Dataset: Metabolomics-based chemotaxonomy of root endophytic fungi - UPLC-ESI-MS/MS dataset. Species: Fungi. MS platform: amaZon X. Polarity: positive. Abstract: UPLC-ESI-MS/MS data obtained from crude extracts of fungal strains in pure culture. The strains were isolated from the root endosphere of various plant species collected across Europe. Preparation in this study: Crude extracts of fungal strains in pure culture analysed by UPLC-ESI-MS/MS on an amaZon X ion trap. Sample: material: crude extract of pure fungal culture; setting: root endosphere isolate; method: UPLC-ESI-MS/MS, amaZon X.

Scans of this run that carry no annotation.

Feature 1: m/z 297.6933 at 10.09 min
peak_mz: 180.0875 195.1684 233.1781 243.1419 245.2641 261.1960 262.2560 263.2053 277.1804 278.1959 279.2277 280.0955 280.2828 281.1700
rel_int: 14 5 16 14 9 22 7 8 18 15 100 29 5 6

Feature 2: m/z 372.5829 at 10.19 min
peak_mz: 116.1526 117.1277 128.1469 227.0843 266.1616 282.2715 283.3271 300.2559 301.2337 310.3461 336.2102 354.2822 355.3212 361.8658
rel_int: 54 12 3 3 3 35 6 100 16 5 3 41 12 3

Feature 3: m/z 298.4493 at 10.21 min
peak_mz: 149.1677 151.0514 153.0368 180.0274 182.1071 200.1347 234.2375 245.1948 262.2385 263.1605 270.2704 280.0603 281.1492 282.1824
rel_int: 6 4 4 52 4 5 6 6 4 10 4 100 14 4

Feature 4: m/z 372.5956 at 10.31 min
peak_mz: 116.1149 282.3163 283.2617 284.2304 300.2748 301.1901 310.2745 311.2709 353.1381 354.3309 354.9744 355.3361 355.9837 356.9276
rel_int: 36 18 100 23 44 7 15 4 5 24 47 4 15 8

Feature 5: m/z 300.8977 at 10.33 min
peak_mz: 134.1470 155.1159 167.0436 170.9823 180.9908 238.0220 238.8446 244.9893 270.2973 281.0297 282.0980 282.9671 298.9152 299.3312
rel_int: 4 7 4 6 4 5 5 6 6 16 12 5 7 100

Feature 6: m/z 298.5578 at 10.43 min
peak_mz: 111.0841 154.1140 180.0789 184.1460 200.0532 227.9550 262.1470 274.9591 277.1367 279.1346 279.8595 280.0928 281.1510
rel_int: 26 10 38 14 20 3 35 14 1 100 92 38 31

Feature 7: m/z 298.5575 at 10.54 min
peak_mz: 161.1714 179.0302 179.9013 183.2097 192.1156 209.0531 217.9586 219.0032 244.1814 245.1961 262.2369 279.2054 279.9203 280.1779
rel_int: 10 9 19 9 7 6 6 13 7 13 7 100 31 55

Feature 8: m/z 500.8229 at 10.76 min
peak_mz: 177.1008 236.0907 271.0657 291.2026 359.1422 414.8910 453.1135 474.4915 482.3534 483.3407 483.8988 484.3875 485.2497
rel_int: 2 5 1 3 10 1 1 1 72 20 2 4 100

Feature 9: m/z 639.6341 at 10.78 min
peak_mz: 199.0821 243.0894 287.0900 331.1594 375.1585 376.2434 391.1954 392.1642 419.1991 513.2200 514.2004 553.1996 554.1949 622.3631
rel_int: 16 16 51 25 40 23 34 14 21 83 39 100 51 17

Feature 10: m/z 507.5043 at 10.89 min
peak_mz: 155.1255 170.9782 227.1539 243.0571 254.2181 259.0842 287.1123 349.0751 381.1393 382.1313 421.1747 422.2738 489.1261 490.1390
rel_int: 6 13 5 25 7 8 5 6 100 18 31 7 8 6

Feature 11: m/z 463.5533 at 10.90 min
peak_mz: 199.0123 215.0169 243.0590 337.1309 338.1547 339.1355 340.1367 365.9042 377.0430 377.2966 405.1188 442.4691 444.2539 445.1991
rel_int: 15 8 4 100 22 4 4 3 8 6 5 6 9 4

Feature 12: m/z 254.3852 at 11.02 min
peak_mz: 107.1252 111.1132 128.0576 149.1448 163.1467 191.0415 209.0893 210.1194 219.1897 220.0887 235.0471 236.0213 237.1816 238.1563
rel_int: 3 2 3 7 5 3 39 5 44 3 100 10 30 3

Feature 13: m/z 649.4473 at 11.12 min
peak_mz: 335.1485 336.1150 353.0663 385.1379 441.2735 442.3079 591.3585 602.0254 630.2160 631.3090 631.9120 632.3163 633.0762 647.3093
rel_int: 56 26 28 25 87 49 52 20 20 100 25 41 19 19

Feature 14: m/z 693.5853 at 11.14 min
peak_mz: 630.1270 631.2867 648.1641 649.3747 650.9324 651.1904 653.2542 657.3111 673.8630 674.4855 674.8331 675.3950 676.3754 691.3990
rel_int: 23 37 21 19 19 24 18 19 19 19 29 100 26 22

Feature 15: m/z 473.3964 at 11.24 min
peak_mz: 157.0845 339.0772 408.0506 410.0243 418.2274 426.1104 428.0549 433.1532 453.9133 454.2604 455.2406 456.4114 457.2480 464.1904
rel_int: 19 21 35 21 20 50 46 44 24 38 100 22 20 29

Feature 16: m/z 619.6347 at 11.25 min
peak_mz: 239.1451 265.0388 455.3859 499.3385 500.3150 501.2776 515.2969 539.3064 540.2683 541.3154
rel_int: 1 1 1 100 35 8 2 15 4 1

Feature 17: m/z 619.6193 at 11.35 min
peak_mz: 425.3043 437.3489 474.4483 499.2997 500.2921 501.3109 515.3162 539.3528 540.2086 572.7409 575.1350 598.8967 601.1566 611.9001
rel_int: 3 2 2 100 36 5 3 23 6 2 3 2 3 2

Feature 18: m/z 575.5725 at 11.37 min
peak_mz: 266.0589 342.2942 393.1476 455.2956 456.2593 463.2155 471.2750 479.3182 495.3777 530.2366 543.1249 556.9253 557.4846 567.5709
rel_int: 22 33 26 100 56 23 23 22 29 22 24 30 29 27

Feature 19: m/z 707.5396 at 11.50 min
peak_mz: 408.1554 411.1435 504.0420 587.3475 588.3505 663.4113 672.2749 687.4350 687.9240 689.0316 690.1857 693.2781 705.3135 705.5435
rel_int: 8 26 14 100 55 16 9 8 15 10 10 8 24 9

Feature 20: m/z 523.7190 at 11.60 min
peak_mz: 208.1861 209.1952 225.2318 249.1679 267.1703 282.2882 300.2469 380.3160 398.3646 399.3957 408.3448 487.3654 505.3894 506.3607
rel_int: 100 19 33 18 47 10 10 23 99 31 11 11 78 43

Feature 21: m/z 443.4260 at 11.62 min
peak_mz: 261.0828 271.0630 311.0192 333.2469 343.0221 351.1123 407.2255 409.2169 425.2851 426.1235 426.2876 427.1352 428.9936 434.8344
rel_int: 61 10 12 18 10 14 15 14 45 10 13 11 100 11

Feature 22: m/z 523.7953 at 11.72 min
peak_mz: 208.1904 225.1768 249.1577 267.1495 380.4053 391.3082 398.3855 399.1928 400.1884 461.1852 502.9799 504.3830 505.3464 506.2721
rel_int: 14 7 5 8 4 5 23 100 14 33 5 4 14 8

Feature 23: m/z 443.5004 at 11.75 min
peak_mz: 361.0668 383.1399 397.2611 398.1480 399.0984 399.9785 404.9040 414.3655 416.8613 418.7824 424.2574 425.2441 425.4050 426.1842
rel_int: 21 20 19 25 26 28 27 28 20 24 79 100 22 26

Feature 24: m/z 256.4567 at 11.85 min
peak_mz: 100.0756 102.1416 107.1271 116.1342 121.1286 130.1692 144.1386 149.1081 172.1856 186.1617 200.1822 201.2563 214.2599 236.0431
rel_int: 4 100 3 31 4 16 18 6 20 13 8 4 5 15

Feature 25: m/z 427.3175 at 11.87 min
peak_mz: 240.1098 247.0970 337.1649 339.3093 358.2324 380.1606 381.2157 382.2259 391.2264 400.2370 407.2173 408.2287 409.2746 410.2069
rel_int: 32 40 20 37 26 22 37 24 35 50 36 31 100 81

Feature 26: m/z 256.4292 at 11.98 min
peak_mz: 100.1019 103.1192 111.0730 130.1157 139.1259 158.1285 172.1792 186.1976 200.1667 209.9564 219.1874 220.1723 237.2137 238.1861
rel_int: 39 33 36 64 26 37 32 28 22 22 46 22 100 20

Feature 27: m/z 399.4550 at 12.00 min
peak_mz: 239.8934 287.1705 296.2039 299.9784 308.0972 328.2201 350.3147 352.1086 357.0385 359.1342 380.4208 381.3628 382.2344 382.4360
rel_int: 13 12 12 12 17 13 41 29 32 12 100 30 19 13

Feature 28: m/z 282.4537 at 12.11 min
peak_mz: 109.1504 111.0860 123.1506 135.1532 149.1485 151.1036 163.1728 165.1866 177.1826 191.1709 247.2158 248.2794 265.2354 266.2333
rel_int: 8 6 6 13 14 7 13 6 11 7 100 21 89 16

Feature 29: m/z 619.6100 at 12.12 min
peak_mz: 601.2134 601.6780 602.1616 603.1754
rel_int: 100 1 40 11

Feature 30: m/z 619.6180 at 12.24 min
peak_mz: 437.1754 485.1866 486.2215 601.2498 602.2008 603.1840 604.1450
rel_int: 2 11 4 100 44 11 2

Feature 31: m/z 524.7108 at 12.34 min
peak_mz: 313.3134 314.3299 330.8596 331.1637 332.0102 357.6670 358.1602 359.1945 359.6905 360.1967 360.7231 361.2100 479.2393 481.1282
rel_int: 94 13 3 7 4 15 6 100 44 46 17 13 5 5

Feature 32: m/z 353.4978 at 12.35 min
peak_mz: 193.0795 198.9576 221.2396 263.1852 264.9281 301.2056 302.2368 320.3090 333.8972 336.2404 339.0847
rel_int: 6 18 24 58 70 9 11 100 28 92 49

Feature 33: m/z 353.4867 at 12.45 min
peak_mz: 112.0469 127.0531 222.9907 289.8975 334.1217 335.0539 347.3862 349.1434 350.7640 351.9721
rel_int: 50 57 59 49 100 49 59 63 100 73

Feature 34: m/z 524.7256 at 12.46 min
peak_mz: 239.2258 313.2859 314.2879 331.2589 357.7363 358.2543 359.2242 359.6937 360.1916 360.6859 361.2189 387.1459 479.2643 481.2005
rel_int: 5 93 18 11 11 7 100 40 54 20 4 5 9 4

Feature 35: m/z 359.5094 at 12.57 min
peak_mz: 109.0925 123.1510 210.9790 239.2281 240.0604 240.9901 242.9597 279.9285 313.2860 314.3081 317.0415 329.1526 331.1617 334.7707
rel_int: 5 8 3 12 15 14 4 4 100 21 3 3 6 4

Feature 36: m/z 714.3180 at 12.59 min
peak_mz: 635.3075 640.3539 641.3677 642.4877 666.1982 694.4227 695.0311 695.5267 696.3464 696.5775 697.3015 697.4639 709.3760 712.3312
rel_int: 4 35 13 4 5 8 5 13 100 11 37 4 4 5

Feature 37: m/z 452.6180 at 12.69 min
peak_mz: 173.1409 184.2094 213.9134 244.2835 311.3414 313.3861 314.3223 339.2061 391.1500 406.1402 433.1595 434.1935 435.2447 436.2893
rel_int: 7 30 6 9 12 100 18 9 5 5 5 8 7 7

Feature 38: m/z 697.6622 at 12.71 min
peak_mz: 419.2260 463.2227 563.1461 569.3021 629.6471 651.2388 677.2433 677.5815 678.5356 679.0400 679.2900 679.5717 680.4312 695.3718
rel_int: 32 13 25 14 13 24 27 13 61 23 41 23 17 100

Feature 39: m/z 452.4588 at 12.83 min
peak_mz: 172.2206 295.1654 309.1839 310.3634 313.3364 325.1077 410.2015 411.1820 413.1441 431.7826 433.3923 433.8518 434.2311 434.6515
rel_int: 39 29 56 61 82 27 100 93 72 32 30 32 27 31

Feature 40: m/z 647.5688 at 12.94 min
peak_mz: 234.9829 273.0625 291.1889 329.1175 347.1429 385.2100 441.2454 442.2064 535.1831 591.3658 592.2790 593.2775 601.0355 630.6093
rel_int: 6 5 12 9 16 34 100 19 4 46 23 4 5 7

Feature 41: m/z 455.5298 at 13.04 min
peak_mz: 219.0981 267.1424 392.1623 412.7431 413.0236 413.3774 414.1467 415.0832 415.8354 431.9787 433.1356 434.1110 434.8772 453.5119
rel_int: 29 24 24 24 100 28 43 47 23 26 36 51 25 58

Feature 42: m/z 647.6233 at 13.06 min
peak_mz: 273.0699 291.1076 292.1454 329.1420 347.1229 348.1172 385.1998 386.2115 423.1578 441.2413 442.2583 535.3035 591.2953 592.2928
rel_int: 5 10 6 11 11 4 31 6 5 100 33 5 36 13

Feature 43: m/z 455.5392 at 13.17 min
peak_mz: 239.0557 244.3070 261.0533 313.3257 341.1412 412.2630 413.1324 415.2250 421.3824 429.2727 436.1554 436.3246 437.2959 438.9517
rel_int: 42 42 32 42 100 63 33 38 41 31 36 37 37 38

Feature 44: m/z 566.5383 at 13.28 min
peak_mz: 254.1198 255.0771 385.8306 386.3152 386.7786 387.2334 387.7018 388.1898 388.6953 389.1960 507.2491
rel_int: 2 2 2 8 5 100 46 51 22 4 1

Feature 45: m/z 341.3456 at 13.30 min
peak_mz: 109.1392 110.1121 111.0816 137.1387 142.1471 151.1870 153.1054 156.8031 167.1469 179.1468 284.7100 285.3062 286.2711 315.1463
rel_int: 96 12 59 28 18 28 45 20 12 24 12 100 19 14

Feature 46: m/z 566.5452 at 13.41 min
peak_mz: 341.3371 342.3459 359.2096 385.8276 386.3341 387.2729 387.7458 388.2249 388.7078 389.2107 415.2012 433.2241 507.1760 509.1850
rel_int: 75 18 5 5 8 100 39 55 24 7 6 3 7 4

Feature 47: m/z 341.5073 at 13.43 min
peak_mz: 103.0943 111.1385 117.1103 123.1526 135.1259 137.0771 145.1406 151.1335 173.1534 187.1664 249.1630 267.1948 285.2743 286.2838
rel_int: 10 43 7 56 10 21 9 12 7 8 11 18 100 15

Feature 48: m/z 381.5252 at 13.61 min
peak_mz: 196.0531 209.0904 233.1151 252.8930 280.0759 296.1165 299.0533 319.3968 336.3344 338.1151 339.1628 361.3039 362.1167 363.1879
rel_int: 32 42 31 30 48 72 55 44 32 41 100 39 78 35

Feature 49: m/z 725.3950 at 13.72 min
peak_mz: 380.2422 381.2567 409.2152 447.3339 525.3916 621.3043 661.9520 680.4877 689.3186 715.4086 716.1165 717.9848 720.4448 723.4409
rel_int: 76 100 74 56 77 60 67 53 54 51 53 71 69 60

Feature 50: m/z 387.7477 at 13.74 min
peak_mz: 210.8998 233.0219 240.9964 242.9418 246.9834 248.8253 249.0675 254.1324 255.0941 267.2032 313.1816 341.2683 342.3445 359.1601
rel_int: 3 6 12 5 4 3 4 22 12 3 3 100 17 3

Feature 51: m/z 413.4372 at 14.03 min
peak_mz: 170.9704 171.9413 188.9453 219.0042 284.0533 301.0896 302.1198 302.9200 395.3356 396.9906 405.3655
rel_int: 12 3 14 1 1 100 18 1 2 1 1

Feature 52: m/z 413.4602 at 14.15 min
peak_mz: 170.1405 171.0242 188.9493 285.1150 301.1194 302.0923 325.0227 335.3328 336.2621 353.1409 372.7093 377.3816 394.2369 396.3645
rel_int: 3 5 11 3 100 21 4 3 6 4 4 4 15 3

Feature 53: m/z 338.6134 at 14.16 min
peak_mz: 111.1310 135.1512 149.1879 163.1523 177.1726 219.2372 226.2533 240.2076 254.2747 268.2628 303.2963 304.2815 321.2794 322.2585
rel_int: 7 11 9 6 6 6 6 5 7 5 81 21 100 20

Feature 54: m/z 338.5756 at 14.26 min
peak_mz: 135.1397 139.1078 149.1817 163.1647 177.1801 191.1949 205.1957 240.2118 247.2049 282.2028 303.3133 304.2788 321.2748 322.3168
rel_int: 9 5 12 8 12 6 7 5 5 6 83 21 100 21

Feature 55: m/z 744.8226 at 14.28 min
peak_mz: 290.8735 313.2380 371.3076 387.3177 447.2546 467.7790 487.3148 509.9935 532.3655 560.6423 563.3573 603.3234 737.4608 742.4641
rel_int: 45 47 44 62 56 81 100 45 42 53 49 54 94 100

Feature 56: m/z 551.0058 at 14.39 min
peak_mz: 192.9596 296.3608 298.3120 299.3378 312.2240 326.2759 343.1756 349.0328 382.9598 393.1135 465.2515 520.2681 528.0015 532.3669
rel_int: 1 5 100 14 1 2 2 2 1 4 2 2 2 2

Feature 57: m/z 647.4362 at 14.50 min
peak_mz: 263.1069 284.8641 285.0422 349.1368 412.9915 419.1588 420.1513 513.2751 514.2219 519.2830 535.3693 600.3992 644.8013 645.3087
rel_int: 24 7 10 6 7 81 22 100 22 11 7 6 9 85

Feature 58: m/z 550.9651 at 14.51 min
peak_mz: 243.1570 296.2233 298.3641 299.3415 325.1075 344.1802 393.1037 399.3729 461.2139 465.1311 503.1469 509.3274 534.5660 549.3755
rel_int: 8 16 100 22 6 6 16 8 9 7 6 5 9 14

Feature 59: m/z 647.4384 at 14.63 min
peak_mz: 294.0219 385.1505 441.2458 442.2391 463.2351 513.3695 514.4309 527.3912 560.3889 591.2378 593.2853 601.0532 619.7095 645.4143
rel_int: 4 3 3 3 2 4 2 3 2 2 2 2 2 100

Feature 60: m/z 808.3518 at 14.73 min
peak_mz: 255.1366 379.2541 409.7878 496.8348 532.3494 607.3191 640.3817 649.3271 698.9283 745.1165 765.5531 801.5057 803.0745 803.7169
rel_int: 55 97 57 66 58 53 59 67 69 100 81 58 76 53

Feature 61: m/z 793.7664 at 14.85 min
peak_mz: 424.2540 424.7345 487.2690 511.2988 568.0844 641.3718 666.4271 708.0222 737.4781 744.0371 745.4490 745.7493 746.1515 767.4478
rel_int: 50 56 49 66 55 52 50 52 92 50 100 70 60 54

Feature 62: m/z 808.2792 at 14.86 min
peak_mz: 475.4243 561.3123 590.8143 592.8997 669.9353 737.3574 744.7896 745.1903 758.4597 761.3379 793.8976 801.8619 802.7407 803.0732
rel_int: 73 67 72 62 67 57 76 100 70 62 62 71 63 93

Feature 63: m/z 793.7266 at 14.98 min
peak_mz: 337.0854 415.7721 447.3197 483.2861 497.2416 518.2704 524.2717 542.9297 554.2464 570.3676 633.2672 717.2722 761.3030 780.9618
rel_int: 79 58 70 67 58 100 58 59 75 62 80 93 56 72

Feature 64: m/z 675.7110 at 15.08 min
peak_mz: 285.0771 335.1267 338.0844 389.1356 390.1662 419.1068 420.1317 541.2999 542.3293 645.2329 657.3287 658.4967 671.0850 673.3321
rel_int: 14 7 7 81 18 62 12 100 28 11 16 10 6 21

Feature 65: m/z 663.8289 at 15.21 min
peak_mz: 495.2134 496.2259 496.3726 497.2425 551.2920 552.2817 553.2399 607.3555 607.7401 608.2709 609.1873 609.3429
rel_int: 14 6 1 1 65 27 5 100 2 45 4 2

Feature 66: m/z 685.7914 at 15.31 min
peak_mz: 480.3020 497.1156 619.0528 619.7096
rel_int: 45 70 25 100

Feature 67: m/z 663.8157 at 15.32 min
peak_mz: 495.2571 496.2702 550.4252 551.2881 551.7247 552.2733 553.2792 607.3299 607.8748 608.2950 609.2933
rel_int: 20 7 1 62 2 23 4 100 2 38 7

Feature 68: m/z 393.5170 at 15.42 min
peak_mz: 199.1311 211.1048 227.1105 241.1299 251.0875 253.2399 267.1608 268.1387 269.1469 270.1380 297.2021 335.2410 336.2134 375.2699
rel_int: 7 11 5 4 7 4 21 100 42 6 4 12 4 4

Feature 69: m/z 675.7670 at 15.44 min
peak_mz: 263.1365 284.9971 388.2108 419.1399 420.2307 447.2524 484.2718 541.2991 542.3096 543.1488 553.8346 651.3687 659.3346 673.8255
rel_int: 13 7 8 70 16 10 9 100 21 7 12 7 19 10

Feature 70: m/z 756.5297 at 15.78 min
peak_mz: 380.2318 389.2133 409.2277 447.2246 467.2354 496.2777 545.3217 603.3986 679.3514 737.4847 738.8758 739.5200 754.1625 754.5153
rel_int: 62 61 86 79 68 48 49 61 63 100 59 53 51 69

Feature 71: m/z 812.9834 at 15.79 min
peak_mz: 395.1598 459.2505 481.3087 511.8230 591.9598 594.2775 598.2848 626.2791 651.6439 656.2847 656.7612 737.4475 742.9282 795.2971
rel_int: 72 84 100 57 46 60 63 61 44 44 56 63 69 63

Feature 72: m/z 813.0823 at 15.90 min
peak_mz: 395.2140 453.7289 482.7719 496.7719 568.4257 590.3557 598.8301 640.3241 679.4161 749.4722 764.7580 765.1506 805.6483 808.3674
rel_int: 89 58 56 64 80 79 93 84 75 70 79 100 61 78

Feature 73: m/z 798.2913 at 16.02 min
peak_mz: 291.1990 489.2523 546.2725 547.2770 575.2803 621.3121 679.3597 721.8969 778.1473 781.4393 790.6877 793.4830 795.4469 796.4515
rel_int: 71 96 97 96 73 88 65 70 62 89 100 65 83 98

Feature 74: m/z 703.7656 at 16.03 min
peak_mz: 285.0215 389.1600 390.1942 419.0915 420.2276 447.2665 569.2974 570.2896 673.3889 684.8419 685.3599 686.3487 697.4496 701.5063
rel_int: 18 81 23 65 11 11 100 43 13 14 29 12 20 13

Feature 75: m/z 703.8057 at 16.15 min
peak_mz: 389.1245 419.2119 438.3298 569.3044 570.3690 594.4031 676.6862 682.0446 684.8660 685.4044 687.4083 692.5223 701.3690 702.2579
rel_int: 93 37 33 100 51 27 36 42 38 73 35 28 54 32

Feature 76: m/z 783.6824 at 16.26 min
peak_mz: 429.3076 438.3016 495.3217 563.3226 603.3531 632.3220 679.3490 776.2726 777.4940 778.5035 779.2377 779.4268 780.2672 781.4485
rel_int: 35 42 34 39 31 30 33 32 35 45 92 100 38 51

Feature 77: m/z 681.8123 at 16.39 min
peak_mz: 251.1079 259.0126 261.1350 411.3408 414.2174 543.2480 544.2896 545.3190 546.1484 561.2736 562.2463 663.0551 663.3400 664.2643
rel_int: 20 21 10 10 10 100 29 47 12 90 23 23 49 33

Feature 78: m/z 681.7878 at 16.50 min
peak_mz: 396.2299 411.3727 418.2415 543.2719 545.3541 561.2611 562.2866 663.0793 663.3349 663.6028 664.2503 671.5388 677.4241 679.4214
rel_int: 38 29 25 53 57 63 40 47 84 49 71 40 25 100

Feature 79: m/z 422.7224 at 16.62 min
peak_mz: 134.1316 135.1432 148.1062 162.0916 296.2377 322.2525 323.1445 336.2422 337.2405 338.2366 350.2120 351.3118 352.0282 364.3358
rel_int: 28 3 11 2 6 9 2 100 38 7 10 11 2 4

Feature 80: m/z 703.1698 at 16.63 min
peak_mz: 419.0679 569.3218 570.4291 633.8031 667.5195 680.6890 685.5405 692.8662 699.6322 699.9224 700.1968 700.4768 700.7432 701.4323
rel_int: 5 6 2 2 2 2 2 3 2 3 20 11 3 100

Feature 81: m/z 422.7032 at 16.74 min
peak_mz: 134.1068 148.1100 162.0901 296.2461 322.2027 323.2621 336.2471 337.2590 338.2646 350.2707 351.2428 352.2475 364.3248 365.3565
rel_int: 11 15 3 4 7 2 100 34 5 12 9 3 4 4

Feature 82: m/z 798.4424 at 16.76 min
peak_mz: 429.3264 440.2095 640.3256 737.4431 774.7728 776.4955 790.5784 793.8742 794.1839 794.5211 794.8679 795.2166 795.5162 796.5097
rel_int: 27 30 42 36 28 58 48 29 100 82 87 49 84 34

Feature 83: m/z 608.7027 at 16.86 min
peak_mz: 351.2405 354.0844 355.0332 402.1799 452.2718 460.2407 495.1496 514.4281 547.2408 553.7975 590.1505 599.3658 603.3995 604.5411
rel_int: 36 33 40 26 41 69 38 48 44 52 50 38 37 100

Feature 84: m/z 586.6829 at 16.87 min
peak_mz: 335.1228 474.2857 475.3556 476.2853 530.3003 530.7903 531.3380 532.3297
rel_int: 2 58 16 3 100 2 35 5

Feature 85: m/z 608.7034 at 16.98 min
peak_mz: 243.9453 264.0216 342.0334 354.9951 399.2337 431.7407 448.2107 467.1369 469.1163 475.3342 491.0899 525.2368 589.2737 596.7418
rel_int: 87 55 43 100 39 48 44 47 46 50 43 59 95 67

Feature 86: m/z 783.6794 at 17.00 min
peak_mz: 351.1476 380.2451 417.2742 438.7296 447.2949 466.2353 467.2443 495.8231 601.5363 603.3184 737.2754 778.7543 779.2204 779.4535
rel_int: 73 43 44 84 59 49 51 53 43 52 65 57 100 53

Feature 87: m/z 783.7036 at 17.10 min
peak_mz: 363.8034 380.1963 409.2747 438.2827 447.2566 467.8360 524.2857 545.2505 553.2776 740.0847 778.0844 779.4029 780.1482 780.6577
rel_int: 35 40 58 34 56 60 49 40 44 56 34 39 100 32

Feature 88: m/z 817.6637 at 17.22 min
peak_mz: 403.7096 409.3523 459.3317 524.4571 547.3191 604.3502 700.7717 812.5221 813.5609 813.8746 813.9950 814.2227 814.5407 814.9116
rel_int: 28 33 32 27 46 41 33 30 79 48 34 100 83 29

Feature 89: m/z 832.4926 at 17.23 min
peak_mz: 467.3032 496.2463 545.2748 619.3650 647.4281 768.4476 778.7418 826.6685 826.8821 828.2685 828.6396 828.8869 829.2319 829.6243
rel_int: 44 53 44 44 39 36 39 37 41 68 100 98 88 40

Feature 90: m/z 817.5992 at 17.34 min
peak_mz: 429.2901 459.2269 575.2734 583.3324 661.3785 679.3549 777.9120 795.4296 808.5222 808.9427 810.0226 813.4054 813.7767 814.5123
rel_int: 100 47 43 43 45 45 69 49 44 57 46 97 54 55

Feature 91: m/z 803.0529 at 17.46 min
peak_mz: 438.2851 679.5097 704.8344 794.6768 795.4920 795.8513 797.0886 797.4622 797.6895 798.5297 798.8699 799.2077 799.5433 799.9096
rel_int: 23 20 20 24 60 20 29 20 31 48 56 100 59 43
